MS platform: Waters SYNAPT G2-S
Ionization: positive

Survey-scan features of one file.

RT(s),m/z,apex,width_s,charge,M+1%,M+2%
695,628.666,3.8e2,21,-,-,-
696,689.478,7.1e2,15,-,-,-
696,512.414,4.9e2,56,-,-,-
696,731.523,4.6e2,31,-,-,-
696,545.461,4.2e2,14,-,-,-
696,746.538,3.8e2,28,-,-,-
697,1038.767,7.6e2,5,-,-,-
697,723.047,5.0e2,7,-,-,-
697,862.627,4.8e2,10,-,-,-
698,327.253,8.8e3,4,1,18,-
698,1019.772,7.5e3,4,1,62,19
698,1035.745,3.7e3,4,1,67,-
698,626.659,2.6e3,20,-,-,-
698,764.557,1.2e3,27,-,-,-
698,790.578,1.1e3,19,-,-,-
698,445.264,9.8e2,84,-,-,-
698,863.637,7.2e2,5,-,-,-
698,544.455,6.5e2,19,-,-,-
698,311.295,3.9e2,36,-,-,-
698,181.116,3.7e2,10,-,-,-
699,517.333,5.9e2,30,-,-,-
699,574.538,4.5e2,8,-,-,-
699,740.639,3.8e2,31,-,-,-
700,790.566,7.4e2,15,-,-,-
700,733.568,4.1e2,5,-,-,-
700,854.648,4.0e2,5,-,-,-
701,627.662,1.5e3,19,-,-,-
701,733.523,8.0e2,21,-,-,-
701,283.263,6.9e2,17,-,-,-
701,638.557,4.9e2,8,1,41,-
701,994.738,4.7e2,13,-,-,-
701,334.338,3.9e2,30,-,-,-
701,537.615,3.8e2,11,-,-,-
702,745.533,7.0e2,18,-,-,-
702,765.562,6.4e2,28,1,51,-
702,536.611,5.9e2,9,-,-,-
702,946.751,5.5e2,23,1,58,-
702,640.585,3.6e2,37,-,-,-
704,723.053,1.6e3,10,-,-,-
704,745.542,5.9e2,8,-,-,-
704,702.536,5.3e2,20,-,-,-
705,792.600,8.2e2,9,-,-,-
705,776.538,6.2e2,26,-,-,-
705,215.126,5.5e2,8,-,-,-
705,788.627,4.3e2,49,-,-,-
705,273.167,3.9e2,21,-,-,-
705,712.607,3.8e2,15,-,-,-
706,950.708,5.6e2,15,-,-,-
706,706.509,5.3e2,16,-,-,-
706,791.568,5.0e2,9,-,-,-
706,773.564,4.0e2,13,-,-,-
706,855.654,3.7e2,10,-,-,-
707,722.550,1.8e3,14,1,41,-
707,747.553,7.1e2,39,-,-,-
708,542.565,6.9e2,6,-,-,-
708,512.379,5.3e2,36,-,-,-
708,759.552,4.3e2,12,-,-,-
709,870.658,4.4e2,28,-,-,-
709,195.123,4.3e2,52,-,-,-
709,951.711,4.2e2,7,-,-,-
709,914.680,4.1e2,17,1,83,-
709,771.610,3.9e2,29,-,-,-
710,598.628,5.1e3,13,1,42,8
710,551.631,1.9e3,102,-,-,-
710,171.149,8.5e2,103,-,-,-
710,791.581,6.9e2,21,-,-,-
710,601.442,5.1e2,11,-,-,-
710,743.520,4.1e2,29,-,-,-
710,150.112,4.0e2,142,-,-,-
710,469.323,3.8e2,15,-,-,-
710,821.623,3.7e2,13,-,-,-
710,746.555,3.7e2,17,-,-,-
711,816.585,1.5e3,18,1,63,-
711,957.751,8.8e2,27,-,-,-
711,906.686,8.7e2,13,1,50,-
711,862.653,6.0e2,6,-,-,-
711,539.381,5.8e2,16,-,-,-
711,908.698,5.2e2,16,-,-,-
711,733.572,4.7e2,15,-,-,-
711,745.592,4.5e2,8,-,-,-
711,789.604,4.4e2,26,-,-,-
711,743.621,4.3e2,26,-,-,-
711,638.487,4.3e2,8,-,-,-
711,430.243,4.3e2,65,-,-,-
711,695.485,4.2e2,12,-,-,-
711,714.585,4.0e2,14,-,-,-
711,682.561,3.8e2,15,-,-,-
711,291.142,3.6e2,33,-,-,-
712,761.569,7.9e2,29,1,51,-
712,481.471,6.3e2,7,-,-,-
712,761.595,5.2e2,6,-,-,-
712,880.671,4.4e2,8,-,-,-
712,877.653,4.2e2,18,1,59,-
712,705.510,4.0e2,8,-,-,-
712,393.298,3.8e2,74,-,-,-
713,747.541,5.5e2,9,1,58,-
713,689.472,4.3e2,8,-,-,-
713,790.598,4.3e2,12,-,-,-
713,451.172,4.2e2,14,-,-,-
714,816.594,9.3e2,19,-,-,-
